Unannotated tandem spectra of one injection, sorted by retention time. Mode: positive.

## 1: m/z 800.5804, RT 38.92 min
183.9751/14;392.3488/2;409.3590/1;543.6887/1
615.7453/1;641.6343/3;659.6095/12;660.6568/1
740.4203/1;741.6009/6;764.6224/3;782.6343/100
783.3737/5

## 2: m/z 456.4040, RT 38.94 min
100.0417/2;123.1660/2;142.0251/56;156.0645/6
170.1000/3;174.1192/100;239.2993/2;283.2681/19
356.3762/37;357.3437/2;398.4361/3;400.4553/4
439.4756/6;440.4039/2

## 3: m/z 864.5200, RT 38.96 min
95.0855/7;99.0438/9;115.0050/7;173.0808/7
184.0730/100;316.1830/8;341.3045/24;395.3177/12
439.3414/60;467.5123/7;539.1700/9;572.6826/6
681.4987/21;745.4891/7

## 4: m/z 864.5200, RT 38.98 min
341.3821/32;439.4119/100;485.5236/30;529.4947/12
562.4955/18;580.5637/10;698.5634/40;723.5079/11
732.7303/10;776.7099/18;805.7314/46;832.8409/23
846.7844/52;847.8002/13

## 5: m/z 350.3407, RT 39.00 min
86.0401/66;97.0208/24;147.1878/16;227.2630/13
247.0963/19;266.2356/29;277.2681/16;291.2697/14
293.7010/32;294.3495/33;306.2102/16;308.3754/14
332.3276/100;333.1805/25

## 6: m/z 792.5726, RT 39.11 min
184.0213/30;392.3423/2;439.4819/3;606.7303/1
607.7065/7;651.6962/11;664.6405/3;733.7692/4
749.6750/2;756.7073/2;758.7226/27;760.7391/2
774.6957/100;792.5712/2

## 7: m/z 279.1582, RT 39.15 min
149.0620/26;166.9964/37;169.0928/3;204.1221/10
205.1092/100;219.2645/5;221.2170/3;231.1552/4
235.1520/4;237.2606/5;238.0871/3;247.1102/2
252.2064/2;261.2920/25

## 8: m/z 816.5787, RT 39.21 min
184.0212/30;392.3295/8;631.7469/9;666.6474/7
675.6221/16;676.6074/9;716.5789/7;757.6741/20
764.7057/5;780.6406/11;782.6769/15;784.6819/10
798.6572/100;799.7448/5

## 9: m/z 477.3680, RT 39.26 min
336.2526/9;341.3471/15;403.4523/24;413.3475/8
417.3192/9;419.3551/18;427.1408/11;441.4817/10
445.5114/81;450.4665/23;451.1879/14;459.4074/100
460.3892/62;469.2540/12

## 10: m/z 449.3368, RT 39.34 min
141.1369/17;195.1644/8;257.3248/12;290.3025/36
307.3282/8;309.2543/12;348.3837/22;364.1542/8
365.4161/8;375.1695/12;389.1853/12;419.2532/16
431.4923/100;432.5122/26

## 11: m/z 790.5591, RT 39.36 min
184.0402/14;604.7823/2;605.7090/100;649.7648/6
650.6452/4;690.5374/2;691.1998/1;731.7418/6
732.4875/1;747.6953/2;754.6419/4;756.6971/11
772.7032/38;773.7891/3

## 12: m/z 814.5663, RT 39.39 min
184.0388/22;629.5859/100;673.6381/27;698.6989/10
737.7367/15;754.7228/8;755.5680/70;756.5997/19
762.7018/13;770.6055/17;778.7202/7;782.5942/14
796.6150/67;797.6854/8

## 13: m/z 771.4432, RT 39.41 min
184.0145/100;613.5943/11;630.6388/48;637.4816/9
647.6133/20;656.6697/12;672.1452/11;673.5776/41
700.9449/15;707.8495/9;711.7751/18;713.4159/32
753.6573/28;754.6260/16

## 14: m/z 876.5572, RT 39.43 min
691.7554/22;704.6429/32;716.5743/100;730.6863/91
741.6622/37;742.6205/20;775.2941/25;789.5907/23
813.7509/22;816.5775/34;817.7373/41;854.3907/19
858.7464/77;859.7296/31

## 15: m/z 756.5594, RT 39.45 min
183.9756/71;264.1362/4;393.2890/2;493.4982/14
516.3718/2;520.2610/4;533.6176/3;573.6340/5
574.5957/3;615.5768/100;697.5753/46;713.7533/2
738.6089/34;739.7336/4

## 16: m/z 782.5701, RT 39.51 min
183.9996/100;391.3880/3;392.4082/3;496.3746/3
542.4728/19;599.6425/14;639.8638/3;641.6084/34
659.6880/3;722.7582/7;723.6096/87;724.6724/9
746.8615/2;764.6285/46

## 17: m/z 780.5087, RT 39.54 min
146.9819/9;151.1119/2;184.0732/100;187.1117/2
217.1585/2;339.2893/6;341.3026/2;557.4199/3
575.5026/5;597.4847/19;621.4845/2;639.4973/24
721.4774/13;762.5096/3

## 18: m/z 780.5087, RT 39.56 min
183.9851/14;389.3290/2;392.3206/3;557.5309/7
597.6696/11;638.6649/3;639.6102/100;656.6286/2
680.5351/2;682.6046/3;695.6609/2;720.7752/3
721.5700/49;762.5891/34

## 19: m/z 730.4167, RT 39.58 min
99.8642/3;126.1542/3;134.0369/3;184.0731/100
185.0777/5;218.7566/3;277.2155/24;339.0616/4
438.0235/3;552.9155/4;589.4827/29;666.6114/4
670.3950/3

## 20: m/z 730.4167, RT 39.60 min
184.0235/13;185.0652/3;392.3251/6;487.6586/2
525.9240/3;589.5372/100;590.1493/3;596.7259/4
632.6884/5;686.7942/3;687.6606/3;695.6625/2
712.7249/10;713.6619/19

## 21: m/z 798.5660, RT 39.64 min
183.9814/95;392.3845/6;407.3531/6;615.5750/8
639.6109/5;657.6033/38;658.5757/3;721.5998/3
738.6198/6;739.5779/53;754.4951/5;762.7000/7
780.6262/100;781.6661/5

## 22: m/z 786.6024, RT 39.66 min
184.0156/100;184.9359/6;518.3066/3;601.5692/18
627.7762/8;645.6322/52;646.7433/3;663.6671/3
725.7086/3;727.8073/7;743.0198/3;743.7015/6
768.6815/39;769.7229/7

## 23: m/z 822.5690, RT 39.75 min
184.0174/16;564.5379/3;582.6346/6;639.5504/10
663.7231/4;681.7731/19;699.6271/6;761.7053/3
763.6135/100;764.5698/5;779.7410/10;786.7131/4
790.8806/4;804.6733/31

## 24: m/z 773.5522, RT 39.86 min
183.9831/100;185.0758/12;589.9024/4;590.6060/4
591.5854/4;623.9373/4;632.6583/6;650.7877/3
667.2220/3;675.7632/3;714.6038/3;741.6566/3
755.6332/33;756.5477/5

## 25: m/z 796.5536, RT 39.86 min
104.1069/1;124.9998/3;146.9816/10;184.0730/100
185.0771/2;187.0127/2;246.0864/5;525.3907/11
595.4688/2;613.4789/21;649.3832/9;708.4551/2
737.4653/2

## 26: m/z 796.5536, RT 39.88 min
184.0219/23;595.6938/4;613.7269/7;655.6556/15
695.9780/7;698.7510/6;708.6255/47;719.6559/14
736.7812/5;737.6508/100;738.6632/9;778.1127/5
778.7753/42;779.7914/12

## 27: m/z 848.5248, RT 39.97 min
99.0441/6;173.0806/60;184.0730/100;201.0744/10
219.0859/14;259.2978/7;294.3149/11;341.3062/7
392.2924/19;596.4776/5;665.5098/15;707.5327/6
761.4642/7;789.4365/5

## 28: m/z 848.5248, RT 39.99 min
294.3574/9;341.2959/10;342.1715/6;392.2926/100
439.4176/11;564.4825/14;610.4365/10;663.5797/6
682.5018/23;707.5756/9;761.6477/8;789.6696/30
816.7622/13;830.7145/26

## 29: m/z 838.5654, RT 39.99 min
146.9821/7;184.0729/100;204.0398/5;248.9385/4
341.3031/10;388.1901/4;567.3998/8;653.5491/7
655.4899/40;655.6188/14;691.3960/7;697.4932/8
779.4997/7;779.5938/6

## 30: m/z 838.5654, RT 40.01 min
653.6365/100;655.6478/12;668.9799/7;697.5960/30
750.5789/12;761.7793/15;778.6896/10;779.6168/88
780.6980/11;795.6375/26;802.7148/8;806.7636/12
820.6093/40;821.7101/13

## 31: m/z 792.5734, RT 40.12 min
184.0057/30;526.4084/1;606.8558/1;607.7869/7
650.6434/1;651.7172/9;664.7369/1;733.6492/3
749.6552/2;756.6206/1;757.6273/1;758.6667/42
760.6365/2;774.6765/100

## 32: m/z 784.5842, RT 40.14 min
183.9978/100;184.9108/6;599.6927/4;601.7087/5
643.6625/16;644.5075/3;686.3479/3;696.5058/2
725.5995/19;726.5833/3;741.6537/8;752.5896/3
766.6671/42;767.5679/7

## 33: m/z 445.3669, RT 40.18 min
277.2692/23;291.3184/18;305.2527/41;319.2696/27
333.3137/35;347.3395/22;361.3618/25;375.4567/19
385.4129/49;399.4330/39;403.4241/71;417.4765/100
429.1660/69;436.9668/25

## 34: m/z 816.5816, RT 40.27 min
183.9719/58;294.3310/7;341.3175/5;392.3910/22
631.6333/30;675.5640/23;676.5198/5;757.6618/46
764.7486/8;773.6822/5;780.6403/7;782.7554/9
784.5692/37;798.6702/100

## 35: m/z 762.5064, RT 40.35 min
184.0191/42;364.3320/25;399.3077/90;404.3708/11
494.3627/28;522.3752/9;577.5895/21;581.6938/12
621.6037/56;662.5659/8;704.6791/15;719.4464/9
744.6468/100;745.6743/11

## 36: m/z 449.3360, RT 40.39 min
141.9688/10;309.0518/12;362.1347/15;376.8665/19
383.4673/11;389.2793/25;393.2648/12;403.3881/10
405.1746/15;413.4046/18;431.4497/100;432.4214/31
433.3830/30;438.3753/10

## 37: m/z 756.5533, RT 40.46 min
184.0384/87;364.3454/8;393.4344/5;516.4401/8
573.6488/8;615.6046/100;632.6782/3;633.6714/3
668.4561/4;697.5558/52;713.6552/4;720.6439/3
738.6871/42;739.6396/3

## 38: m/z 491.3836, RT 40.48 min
135.0812/15;136.9784/12;177.0088/11;270.1938/16
329.0096/17;341.3014/61;349.1285/10;375.2927/12
431.2867/16;433.4046/39;448.3724/19;473.4519/100
474.4293/46;483.7006/11

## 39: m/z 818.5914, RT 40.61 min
184.1117/28;633.7261/17;646.6696/17;677.7319/7
678.6721/3;690.6959/3;759.0223/2;759.7266/12
775.7150/5;782.7720/4;784.8463/28;786.7358/3
800.7217/100;801.5627/6

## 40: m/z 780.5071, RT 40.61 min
95.0852/1;124.9998/4;146.9817/19;184.0730/100
339.2904/2;341.3054/2;395.3138/2;575.5035/6
597.4846/29;639.5005/3;721.4775/9;762.5030/4
780.5174/4

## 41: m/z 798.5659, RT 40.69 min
184.0185/100;392.4298/8;407.3478/13;530.4178/8
540.5475/5;558.3962/12;615.7120/7;639.6199/5
657.7520/18;739.6378/50;755.7202/6;762.7358/15
780.6909/88;781.6207/9

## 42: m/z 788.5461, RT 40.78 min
184.0017/96;184.8748/4;603.6298/100;634.5735/5
638.3167/3;647.6592/27;688.6467/5;690.6143/5
729.5656/50;730.6694/8;745.3102/4;756.7015/13
770.7359/48;771.6208/5

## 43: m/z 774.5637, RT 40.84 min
184.0156/79;496.4741/4;516.4232/4;518.5159/4
534.4622/18;545.3851/9;563.5156/6;633.6217/17
634.5820/5;731.7263/5;738.7501/14;740.7277/37
756.6995/100;757.7663/3

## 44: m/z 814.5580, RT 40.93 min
183.9489/25;613.6642/5;629.6276/61;673.5997/25
684.4540/8;737.5811/16;754.9304/8;755.5902/100
756.6937/9;778.6832/11;780.6811/6;782.6697/7
796.6555/63;797.7087/5

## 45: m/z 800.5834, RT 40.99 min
183.9626/31;184.8707/3;392.4108/6;534.4749/5
641.6719/7;659.6248/24;660.6034/4;682.5157/29
700.5955/4;741.6669/13;764.6591/13;766.6457/15
782.6177/100;783.4833/4

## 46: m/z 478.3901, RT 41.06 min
337.3742/2;373.8477/2;418.3288/6;421.4881/2
422.3690/2;432.3838/7;433.4276/100;437.4223/2
442.4650/3;446.4916/31;460.4765/11;461.5143/5
469.7519/3;472.2679/2

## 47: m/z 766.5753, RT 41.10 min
184.0159/100;185.1667/5;406.4321/15;526.5008/9
623.7549/4;625.5922/69;642.6696/4;643.6761/4
707.6055/54;708.6515/7;723.4515/5;735.3618/8
748.7186/18;749.7476/9

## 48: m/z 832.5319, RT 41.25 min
184.0729/21;283.0806/21;341.4229/22;562.5298/18
580.5933/31;647.7609/81;745.7491/19;773.7285/100
782.7025/31;789.8531/21;796.6993/18;800.6925/31
814.7659/74;815.6624/14

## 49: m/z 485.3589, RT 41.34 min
276.7513/14;344.2393/14;353.2954/30;397.2885/32
403.2713/46;404.2820/19;421.2012/20;425.4429/55
426.4595/27;427.3832/57;457.4658/16;467.4218/100
468.4462/41;477.4832/27

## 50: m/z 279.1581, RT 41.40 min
122.9676/3;133.0571/3;137.1366/4;149.0755/27
151.1982/4;165.1741/4;167.0965/23;172.2057/3
205.1154/100;219.1940/4;221.2450/4;243.2508/8
261.2775/29;262.1927/6

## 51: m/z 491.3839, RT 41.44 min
263.3116/20;307.2871/8;371.0672/22;375.4409/10
403.4129/39;409.2638/10;431.1130/12;435.4786/8
442.2552/9;449.3906/18;473.3969/100;474.2687/16
483.1599/30;486.0670/22

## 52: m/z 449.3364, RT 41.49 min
84.9541/6;141.0943/7;223.2354/7;291.0601/10
335.9165/9;363.2298/7;389.1729/24;406.8142/11
407.4755/14;417.2781/9;427.8484/12;430.7333/13
431.4492/100;432.3613/7

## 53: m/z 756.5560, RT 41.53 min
183.9613/100;367.3229/2;480.3897/4;516.3691/14
562.4977/2;573.5366/5;615.6050/33;626.4667/2
695.6408/2;696.7807/3;697.5695/36;713.4726/5
738.5566/28;756.5620/5

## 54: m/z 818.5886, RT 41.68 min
184.0252/22;461.2614/7;462.3658/10;463.3755/9
464.3124/7;633.6750/13;677.6922/4;718.6505/4
759.6110/14;775.6253/4;784.7650/29;800.0540/4
800.7590/100;801.5565/5

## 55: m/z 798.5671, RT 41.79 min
184.0250/38;392.4011/5;407.4697/4;558.4244/11
615.5928/5;657.6534/22;738.6910/4;739.6341/86
740.7384/8;754.7371/4;755.4943/5;762.6702/6
780.6721/100;781.7270/6

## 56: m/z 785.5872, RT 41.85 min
184.0355/100;520.5920/6;522.4841/5;601.5887/12
603.6702/3;645.7382/12;646.8024/2;663.6299/5
689.7080/3;727.6545/2;728.6020/3;743.6489/3
768.6589/28;769.7651/4

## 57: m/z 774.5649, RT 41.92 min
184.0240/100;339.3871/5;414.4228/3;436.3648/3
496.4905/3;534.3954/13;545.4486/3;563.4227/5
591.7202/5;633.7258/10;731.4152/4;738.6603/10
740.7664/26;756.6403/73

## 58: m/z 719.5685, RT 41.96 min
183.9739/43;185.0712/4;266.3096/3;447.5136/3
463.5134/5;465.4651/100;480.3535/10;595.6361/7
621.6400/6;622.6557/3;677.7458/3;701.6065/40
702.6725/13;719.5741/16

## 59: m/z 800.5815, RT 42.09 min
183.9570/52;184.9660/3;392.3499/5;534.4692/7
641.6101/5;659.6705/13;700.5370/5;712.5327/6
741.6201/8;757.6542/4;764.6242/6;766.7359/7
782.6291/100;783.6320/5

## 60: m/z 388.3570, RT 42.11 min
105.1411/6;135.0090/4;142.9988/3;247.0993/3
256.2610/3;271.1985/5;319.1399/3;325.1460/4
330.3497/3;352.8553/6;361.2469/4;370.3330/12
371.3433/100;380.0936/7

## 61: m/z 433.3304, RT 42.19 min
83.0839/1;85.0156/43;99.0281/19;126.9965/74
141.0343/79;148.9630/9;275.0575/84;289.0532/100
292.3095/1;293.1736/20;307.1574/26;321.0424/3
415.4271/2;416.3461/2

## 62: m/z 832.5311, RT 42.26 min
184.0607/20;579.4378/24;580.4863/47;602.5087/43
647.6639/55;685.5680/27;691.6997/28;713.6949/33
745.5605/23;773.6205/91;782.6953/40;800.6675/28
814.6601/100;815.7203/23

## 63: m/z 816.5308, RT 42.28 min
183.9680/61;392.4143/44;425.3112/18;461.2291/83
463.2440/61;626.5936/15;631.6255/40;644.5826/17
656.5779/14;675.6505/37;756.7518/12;757.6655/33
784.5811/14;798.6345/100

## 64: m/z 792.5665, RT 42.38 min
183.9991/32;526.4514/5;606.5775/6;607.7719/14
651.6397/20;733.7021/11;749.6942/3;756.7624/4
757.8239/5;758.6492/29;760.6420/8;761.8521/3
774.6586/100;775.4772/6

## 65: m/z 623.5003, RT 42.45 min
199.2213/51;239.2428/59;269.2563/41;337.3759/28
367.3497/63;525.5276/48;563.4718/38;564.4279/60
565.4723/60;567.5082/100;578.6644/56;605.7521/66
606.6139/40;615.3574/37

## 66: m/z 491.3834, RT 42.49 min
270.2916/41;301.6764/15;351.3954/11;363.4074/11
393.0853/37;435.4333/21;436.3056/31;445.3914/13
449.0971/10;455.4749/31;459.4865/9;473.5544/100
474.5013/24;482.9728/38

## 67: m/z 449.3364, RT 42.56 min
179.0679/6;251.1822/5;289.2312/10;291.1823/7
367.3653/5;379.3595/8;383.4374/5;385.4413/8
391.2668/5;404.3302/6;417.4055/9;418.8731/6
431.4593/100;433.2626/8

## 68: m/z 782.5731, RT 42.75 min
183.9742/99;390.4296/3;392.3550/3;516.3815/3
542.4376/5;559.5588/2;599.6554/19;600.5215/3
641.5684/42;684.7861/3;723.5753/100;724.6742/8
746.8702/4;764.6332/72

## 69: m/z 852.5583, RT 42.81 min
490.1996/21;510.3968/20;568.2689/29;667.6437/96
719.1633/29;729.4337/57;785.6419/41;793.5981/94
794.6321/43;809.6571/21;813.4376/27;816.7343/24
820.7911/44;834.6642/100

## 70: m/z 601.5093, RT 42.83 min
204.2025/2;240.1180/2;269.2230/4;270.2036/4
271.1292/4;313.2282/45;314.2665/100;315.2782/55
319.2976/3;345.3925/2;527.3745/2;559.4667/3
583.5576/13;584.5352/6

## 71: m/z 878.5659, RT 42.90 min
269.0215/3;286.9586/100;437.2885/4;461.2639/3
579.4986/3;605.7321/5;621.6581/3;623.3708/13
693.8260/4;717.7148/3;819.6613/6;820.5660/4
860.7046/7;861.6519/4

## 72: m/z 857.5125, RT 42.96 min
203.0161/1;264.9382/3;283.0366/100;415.3029/2
527.3102/2;575.6199/38;576.3015/2;577.3617/2
597.6066/90;601.4685/3;615.7072/8;619.4806/2
798.5696/3;839.7028/5

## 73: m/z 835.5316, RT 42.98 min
184.0643/9;482.5788/8;540.0936/8;555.5240/17
575.6719/39;650.6738/55;651.7312/13;694.7637/14
747.6796/8;748.7469/27;776.7044/100;799.4975/12
817.7746/20;818.7540/14

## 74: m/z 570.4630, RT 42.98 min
102.0912/4;123.1167/34;124.1200/15;311.2942/8
312.2978/13;313.3008/4;328.3210/3;329.3241/4
368.3521/45;369.3555/100;370.3583/54;395.3717/5
396.3747/3;570.4639/23

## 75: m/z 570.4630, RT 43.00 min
123.1301/1;241.1758/2;242.2208/1;312.3769/5
313.3564/2;368.4328/44;369.4314/100;370.4107/61
371.3826/2;394.4598/1;396.4366/1;451.5226/2
552.4257/1;553.5562/3

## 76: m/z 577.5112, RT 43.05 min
149.1858/21;239.1088/82;240.2824/32;263.3277/35
264.2588/34;265.2186/100;320.3645/50;321.3852/41
503.6520/23;519.5855/29;520.5776/19;559.5908/53
560.5924/30;569.2667/39

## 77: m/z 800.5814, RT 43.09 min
183.9697/100;392.4141/4;504.6810/4;641.7007/4
642.6967/4;644.5647/3;659.6783/13;660.6683/3
700.8348/4;741.6281/9;742.7167/3;764.6365/7
766.6994/6;782.6404/66

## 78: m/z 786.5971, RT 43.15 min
183.9971/100;185.1047/3;503.3912/3;520.4906/8
522.4777/5;601.6160/8;627.6645/7;645.7079/22
663.7220/4;727.6554/6;743.5895/6;744.6663/3
768.7440/33;769.6880/3

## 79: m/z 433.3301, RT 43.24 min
85.0752/37;127.0257/61;141.0840/67;148.9916/16
275.1334/100;286.2741/1;288.0101/3;289.1580/90
293.1998/17;307.2612/18;321.0719/2;322.9428/4
415.4183/3;416.4991/2

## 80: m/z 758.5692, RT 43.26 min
184.0417/100;367.3340/2;392.3564/2;496.5251/2
502.5921/3;503.3036/1;535.7393/1;573.6696/1
575.5856/1;617.6675/20;699.4911/5;740.7756/11

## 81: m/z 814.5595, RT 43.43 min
184.0457/20;594.4913/4;608.5134/2;629.7057/27
645.5003/2;655.7802/3;673.6451/9;743.6285/2
755.6761/11;756.6909/3;778.6827/28;780.7742/24
782.7946/4;796.7884/100

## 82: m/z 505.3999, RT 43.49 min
151.1437/17;165.1073/15;175.1723/15;277.2110/13
333.2327/18;421.3154/22;445.4323/22;447.4056/18
451.9376/23;461.3956/30;486.8403/18;487.4598/100
488.3509/49;496.9962/29

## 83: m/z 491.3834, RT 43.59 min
109.0128/5;231.1414/5;263.1723/9;270.1967/13
319.1256/9;335.8649/5;392.3419/8;403.3350/6
421.2225/5;431.4549/12;433.5165/10;446.3831/5
473.4585/100;482.8006/25

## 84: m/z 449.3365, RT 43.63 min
140.8148/21;142.1349/46;291.3470/30;302.2191/17
308.3048/29;309.2594/57;329.3628/10;383.3877/18
391.3243/17;405.3107/12;407.3677/22;431.4901/100
432.5072/23;433.1976/21

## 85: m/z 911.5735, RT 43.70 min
647.6561/15;649.8282/16;651.7159/100;760.8296/15
769.8796/28;771.7005/27;781.9702/22;793.0247/16
826.5758/32;851.7867/15;852.6630/30;882.1363/19
893.8359/42;894.7381/30

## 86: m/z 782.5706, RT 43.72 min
183.9994/100;391.2763/12;392.3304/4;542.3147/3
544.4684/7;599.6226/16;623.7016/4;640.8686/4
641.6337/29;721.6316/2;723.5686/98;724.4756/7
748.7621/3;764.6447/77

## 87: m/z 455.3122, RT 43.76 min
174.9967/15;207.1685/12;315.2001/51;329.2785/94
341.4105/29;343.2755/12;357.3638/10;367.2429/19
381.3076/15;395.2450/37;419.3490/21;437.2927/100
438.4375/33;446.9396/14

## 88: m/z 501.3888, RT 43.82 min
107.0174/3;113.9651/4;122.0689/3;123.0317/42
125.0221/11;170.0164/23;297.2098/9;315.2426/3
397.2937/46;428.2562/4;437.4235/16;445.3905/11
483.7622/19;484.4550/100

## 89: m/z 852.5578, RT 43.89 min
111.1334/3;122.1041/3;124.9374/9;142.9471/9
182.9072/4;184.0730/33;202.1062/4;325.9706/4
437.2033/46;509.2034/64;622.1668/5;639.4746/4
677.4327/4;765.4420/100

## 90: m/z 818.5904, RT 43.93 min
183.9971/30;392.2799/5;623.8589/4;624.7061/4
633.7238/22;645.6796/8;646.6074/64;678.6118/5
718.6849/21;758.5752/3;759.6186/14;784.8264/20
800.7191/100;801.8809/3

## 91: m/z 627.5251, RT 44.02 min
199.2162/2;203.1118/7;265.2040/2;269.1989/6
270.2084/7;271.2972/5;277.3007/2;339.2683/52
340.2689/90;341.2967/100;345.3449/2;395.3810/3
609.7203/3;610.6688/2

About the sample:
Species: Papio anubis
MS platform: LTQ Orbitrap Velos (Thermo Scientific)
Study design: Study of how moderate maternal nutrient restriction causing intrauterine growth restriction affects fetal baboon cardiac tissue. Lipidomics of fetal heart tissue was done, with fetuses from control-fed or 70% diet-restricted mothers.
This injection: material: fetal cardiac tissue
Dataset: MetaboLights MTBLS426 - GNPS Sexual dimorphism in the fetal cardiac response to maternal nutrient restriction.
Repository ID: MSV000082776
